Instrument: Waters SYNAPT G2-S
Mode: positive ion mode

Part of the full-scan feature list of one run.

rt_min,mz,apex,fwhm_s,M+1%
13.17,984.853,9.0e3,5,-
13.17,982.273,8.1e3,7,-
13.17,1039.735,7.8e3,5,112
13.17,1039.171,7.7e3,7,135
13.17,1166.263,7.1e3,7,-
13.17,982.434,6.5e3,7,-
13.17,1037.062,6.5e3,5,-
13.17,985.588,5.9e3,8,-
13.17,1169.197,5.9e3,7,-
13.17,1102.011,5.8e3,6,-
13.17,933.060,5.7e3,6,-
13.17,985.486,5.6e3,8,-
13.17,933.262,5.3e3,7,-
13.17,1169.078,5.3e3,6,-
13.17,935.613,5.0e3,5,-
13.17,936.563,5.0e3,5,-
13.17,1181.832,4.6e3,6,-
13.17,936.462,4.5e3,8,-
13.17,936.361,4.4e3,7,-
13.17,1038.901,4.3e3,7,-
13.17,1166.703,4.1e3,6,-
13.17,936.261,4.1e3,7,-
13.17,1169.697,3.9e3,7,-
13.17,1181.582,3.8e3,6,-
13.17,1169.564,3.7e3,8,180
13.17,933.210,3.7e3,6,-
13.20,1098.066,9.5e3,10,-
13.20,1168.766,8.6e3,7,102
13.20,1165.823,8.3e3,11,108
13.20,1100.948,7.7e3,6,-
13.20,1112.600,6.4e3,5,-
13.20,982.375,6.1e3,7,-
13.20,1166.016,5.1e3,7,-
13.20,933.312,4.4e3,6,-
13.20,935.403,2.9e3,8,-
13.20,985.273,2.7e3,6,-
13.20,995.338,2.4e3,7,-
13.23,1050.405,8.9e3,8,-
13.23,984.592,8.7e3,10,-
13.23,1039.233,8.6e3,9,-
